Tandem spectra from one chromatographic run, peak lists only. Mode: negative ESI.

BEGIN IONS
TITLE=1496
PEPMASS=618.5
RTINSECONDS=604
126.9 36
363.2 99
364.2 35
531.4 89
532.4 41
533.4 13
601.5 100
602.5 85
603.4 21
603.5 14
618.5 27
END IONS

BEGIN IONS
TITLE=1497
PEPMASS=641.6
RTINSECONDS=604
126.9 23
161.1 25
309.3 54
310.3 21
641.6 100
END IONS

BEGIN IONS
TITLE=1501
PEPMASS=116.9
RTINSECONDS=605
100.9 73
116.9 100
END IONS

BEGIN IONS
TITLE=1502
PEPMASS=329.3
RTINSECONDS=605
236.1 4
283.3 9
311.3 10
313.3 10
314.3 3
329.3 100
END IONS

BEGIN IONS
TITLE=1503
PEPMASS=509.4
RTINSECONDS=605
126.9 100
166.1 61
END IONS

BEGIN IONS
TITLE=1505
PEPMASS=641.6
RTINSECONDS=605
117.9 17
126.9 44
161.1 34
309.3 78
310.3 28
641.6 100
END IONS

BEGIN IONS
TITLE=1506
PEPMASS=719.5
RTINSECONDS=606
126.9 14
253.2 20
255.2 21
282.3 13
312.3 23
312.3 94
313.3 46
719.5 100
END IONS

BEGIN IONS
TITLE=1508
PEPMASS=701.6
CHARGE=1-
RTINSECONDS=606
126.9 4
312.3 5
641.6 100
642.6 43
643.6 13
END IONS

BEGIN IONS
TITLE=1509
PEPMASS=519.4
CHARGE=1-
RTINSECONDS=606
219.1 5
473.4 100
474.4 34
475.4 7
END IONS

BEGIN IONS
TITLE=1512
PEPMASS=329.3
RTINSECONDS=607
169.3 3
283.3 6
295.2 7
311.3 8
312.3 4
313.3 13
314.3 4
329.1 3
329.3 100
END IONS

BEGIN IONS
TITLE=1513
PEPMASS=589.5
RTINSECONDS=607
113.0 44
114.9 30
126.9 28
241.2 100
255.2 80
347.2 21
347.2 21
533.3 22
534.4 19
589.4 88
END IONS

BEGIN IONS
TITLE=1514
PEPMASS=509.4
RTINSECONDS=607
509.3 100
END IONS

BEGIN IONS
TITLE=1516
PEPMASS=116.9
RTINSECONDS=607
100.9 57
116.9 100
END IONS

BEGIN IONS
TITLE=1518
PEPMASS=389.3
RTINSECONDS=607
329.3 100
END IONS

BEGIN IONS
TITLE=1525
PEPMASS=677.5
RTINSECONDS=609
126.9 100
END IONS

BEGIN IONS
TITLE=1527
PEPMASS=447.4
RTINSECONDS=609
363.2 100
433.3 65
434.3 12
END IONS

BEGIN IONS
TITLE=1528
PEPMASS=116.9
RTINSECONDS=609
100.9 42
116.9 100
END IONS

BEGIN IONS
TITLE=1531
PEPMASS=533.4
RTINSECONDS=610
126.9 4
473.4 3
473.4 100
474.4 35
475.4 10
533.3 5
END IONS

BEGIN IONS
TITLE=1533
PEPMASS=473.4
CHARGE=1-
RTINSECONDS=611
458.4 14
473.4 12
473.4 100
END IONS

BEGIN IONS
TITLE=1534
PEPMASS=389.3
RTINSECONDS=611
329.3 100
END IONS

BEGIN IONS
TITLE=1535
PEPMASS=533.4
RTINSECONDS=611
126.9 5
473.4 100
474.4 41
475.4 7
END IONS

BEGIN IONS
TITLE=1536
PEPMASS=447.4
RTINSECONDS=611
283.3 12
363.2 100
433.3 39
END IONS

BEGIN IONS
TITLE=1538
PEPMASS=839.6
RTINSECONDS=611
126.9 37
159.0 4
235.1 10
255.2 100
256.2 12
305.2 90
306.3 21
491.3 40
492.3 13
541.3 5
779.6 16
780.6 14
END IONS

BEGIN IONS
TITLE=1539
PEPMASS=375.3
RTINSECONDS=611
359.0 100
END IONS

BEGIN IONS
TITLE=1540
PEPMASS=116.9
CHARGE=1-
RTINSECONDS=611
100.9 40
116.9 100
END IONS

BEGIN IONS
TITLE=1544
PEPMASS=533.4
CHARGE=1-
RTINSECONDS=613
126.9 5
473.4 100
474.4 35
475.4 7
533.4 4
END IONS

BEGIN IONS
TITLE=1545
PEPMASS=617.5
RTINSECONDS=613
126.9 25
174.0 9
283.3 11
284.3 9
363.2 91
364.2 11
365.2 9
531.4 75
532.4 41
533.4 20
601.5 100
602.5 27
603.5 12
617.5 8
617.5 36
END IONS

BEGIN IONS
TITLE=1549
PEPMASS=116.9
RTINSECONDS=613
100.9 70
116.9 100
END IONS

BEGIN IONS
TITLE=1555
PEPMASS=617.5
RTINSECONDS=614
126.9 26
285.3 10
363.2 96
364.2 16
365.2 12
531.4 100
532.4 58
601.5 95
602.5 59
603.5 10
617.5 35
END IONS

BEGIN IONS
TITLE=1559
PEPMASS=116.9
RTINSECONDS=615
100.9 100
116.9 98
END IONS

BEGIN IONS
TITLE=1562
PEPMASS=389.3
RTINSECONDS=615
329.3 40
329.3 100
389.3 52
END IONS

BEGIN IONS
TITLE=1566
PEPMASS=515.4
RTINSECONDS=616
126.9 10
515.4 100
END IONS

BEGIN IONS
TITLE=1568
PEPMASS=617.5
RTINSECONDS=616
126.9 29
363.2 100
364.2 23
365.2 15
531.4 80
532.4 30
601.5 94
602.5 46
603.5 12
617.5 58
END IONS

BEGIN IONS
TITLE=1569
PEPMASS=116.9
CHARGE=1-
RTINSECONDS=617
100.9 49
116.9 100
END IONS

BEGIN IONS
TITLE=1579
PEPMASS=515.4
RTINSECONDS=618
126.9 18
418.4 12
515.4 100
END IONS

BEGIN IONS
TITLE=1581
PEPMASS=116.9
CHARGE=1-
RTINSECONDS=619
100.9 90
116.9 100
END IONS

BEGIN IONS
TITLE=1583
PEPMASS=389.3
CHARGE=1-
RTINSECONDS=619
329.3 100
389.3 71
END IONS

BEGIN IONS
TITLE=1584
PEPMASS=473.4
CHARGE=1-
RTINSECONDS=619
345.2 7
387.3 12
388.3 10
457.3 8
473.4 100
END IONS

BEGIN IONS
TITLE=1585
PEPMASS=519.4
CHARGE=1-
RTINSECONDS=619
243.6 5
473.4 100
474.4 50
475.4 11
END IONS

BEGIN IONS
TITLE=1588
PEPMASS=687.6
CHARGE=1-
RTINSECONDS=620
312.3 12
496.3 4
624.4 4
641.6 100
642.6 56
643.6 15
687.6 4
END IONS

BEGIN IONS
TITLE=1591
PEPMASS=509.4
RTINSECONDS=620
433.3 100
END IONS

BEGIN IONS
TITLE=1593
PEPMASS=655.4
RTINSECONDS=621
272.1 38
611.3 56
653.5 50
655.4 100
END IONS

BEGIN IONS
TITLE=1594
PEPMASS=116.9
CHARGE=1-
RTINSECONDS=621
100.9 30
116.9 100
END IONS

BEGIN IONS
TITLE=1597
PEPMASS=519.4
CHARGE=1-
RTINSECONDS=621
473.4 100
474.4 38
475.4 12
END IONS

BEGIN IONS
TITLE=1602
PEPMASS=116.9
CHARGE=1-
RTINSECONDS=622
100.9 19
116.9 100
END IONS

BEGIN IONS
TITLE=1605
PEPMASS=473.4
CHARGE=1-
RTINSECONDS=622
219.1 6
473.4 100
END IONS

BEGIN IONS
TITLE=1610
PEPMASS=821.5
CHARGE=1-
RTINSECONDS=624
116.9 6
126.9 30
255.2 9
691.4 7
819.5 7
819.5 6
821.5 100
END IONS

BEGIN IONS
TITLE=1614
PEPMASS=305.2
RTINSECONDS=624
111.6 25
219.1 82
220.1 24
289.2 100
305.2 64
END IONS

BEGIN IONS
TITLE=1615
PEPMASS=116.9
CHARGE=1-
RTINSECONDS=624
100.9 42
116.9 100
END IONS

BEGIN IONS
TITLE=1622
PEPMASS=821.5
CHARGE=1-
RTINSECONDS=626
126.9 24
180.0 13
821.3 13
821.5 100
END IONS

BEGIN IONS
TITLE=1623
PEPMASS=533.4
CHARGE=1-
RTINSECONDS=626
126.9 3
473.4 100
474.4 38
475.4 10
533.4 6
END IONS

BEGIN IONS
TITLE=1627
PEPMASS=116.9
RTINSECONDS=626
100.9 31
116.9 100
END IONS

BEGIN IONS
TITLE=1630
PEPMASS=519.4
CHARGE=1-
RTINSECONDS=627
473.4 100
474.4 41
475.4 6
END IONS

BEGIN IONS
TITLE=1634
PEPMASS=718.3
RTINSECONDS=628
126.9 12
312.3 100
313.3 18
578.3 11
670.6 13
670.6 10
END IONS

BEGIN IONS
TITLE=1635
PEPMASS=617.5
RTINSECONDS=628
363.2 100
364.2 25
365.2 8
531.4 86
532.4 10
532.4 23
533.4 15
533.4 13
601.5 83
602.5 49
603.4 20
617.5 56
END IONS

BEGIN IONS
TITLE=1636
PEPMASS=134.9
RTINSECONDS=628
100.9 13
134.9 100
END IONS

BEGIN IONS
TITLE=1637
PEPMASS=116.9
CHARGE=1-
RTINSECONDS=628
100.9 36
116.9 100
END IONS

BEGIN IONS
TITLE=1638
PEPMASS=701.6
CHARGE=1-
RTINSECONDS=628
312.3 4
641.6 100
642.6 57
643.6 15
END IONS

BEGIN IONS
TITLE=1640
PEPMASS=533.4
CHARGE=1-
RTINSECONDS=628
473.4 100
474.4 32
475.4 4
533.4 5
END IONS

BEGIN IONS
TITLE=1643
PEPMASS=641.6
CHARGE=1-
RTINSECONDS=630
641.6 100
END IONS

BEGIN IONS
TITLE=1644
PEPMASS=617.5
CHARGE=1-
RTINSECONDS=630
126.9 11
283.3 8
363.2 83
364.2 46
365.2 8
531.4 94
532.4 41
533.4 17
601.5 100
602.4 26
603.5 8
617.5 74
END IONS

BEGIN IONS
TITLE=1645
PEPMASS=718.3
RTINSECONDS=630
225.1 8
312.3 100
313.3 14
313.3 10
END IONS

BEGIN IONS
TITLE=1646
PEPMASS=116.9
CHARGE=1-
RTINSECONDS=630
100.9 30
116.9 100
END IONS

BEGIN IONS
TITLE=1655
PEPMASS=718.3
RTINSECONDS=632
126.9 9
305.0 8
312.3 100
313.3 53
534.3 11
670.6 17
END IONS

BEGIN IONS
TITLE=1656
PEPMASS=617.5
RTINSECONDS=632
126.9 15
283.3 8
284.3 6
329.3 6
363.2 100
364.2 24
365.2 8
531.4 57
532.4 27
533.4 6
601.5 79
602.5 32
603.4 11
617.5 6
617.5 41
END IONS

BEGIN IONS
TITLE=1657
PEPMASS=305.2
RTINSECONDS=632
161.1 21
219.1 100
287.2 19
289.2 44
305.2 33
305.2 56
END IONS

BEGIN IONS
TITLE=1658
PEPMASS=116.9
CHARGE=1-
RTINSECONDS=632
100.9 33
116.9 100
END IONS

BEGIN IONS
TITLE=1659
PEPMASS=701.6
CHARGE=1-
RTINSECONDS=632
641.6 100
642.6 48
643.6 11
END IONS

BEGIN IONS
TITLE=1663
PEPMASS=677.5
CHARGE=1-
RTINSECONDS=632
126.9 100
677.4 36
677.5 27
END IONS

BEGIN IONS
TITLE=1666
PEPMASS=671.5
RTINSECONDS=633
116.9 20
117.9 10
126.9 16
267.2 11
269.2 14
270.3 19
281.3 10
282.2 10
282.3 18
593.3 10
611.3 26
671.5 15
671.5 100
END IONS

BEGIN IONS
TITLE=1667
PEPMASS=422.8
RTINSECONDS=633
365.2 100
END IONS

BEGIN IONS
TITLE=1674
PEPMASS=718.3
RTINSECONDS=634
126.9 12
283.0 9
312.3 100
312.3 7
313.3 17
326.3 5
END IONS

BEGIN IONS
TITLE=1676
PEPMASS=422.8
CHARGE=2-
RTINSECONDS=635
272.2 26
365.2 82
365.3 100
END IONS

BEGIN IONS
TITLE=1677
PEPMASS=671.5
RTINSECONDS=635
116.9 72
117.9 39
269.2 47
281.2 17
282.3 24
285.0 17
533.3 22
593.3 24
611.3 48
671.5 100
END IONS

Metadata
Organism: Asparagopsis taxiformis
Mass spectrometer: Bruker timsTOF
Sample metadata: extract: crude extract; time: Summer; sampling year: 2022; material: gametophyte thalli; month: 8; fractiontype: Crude
Study: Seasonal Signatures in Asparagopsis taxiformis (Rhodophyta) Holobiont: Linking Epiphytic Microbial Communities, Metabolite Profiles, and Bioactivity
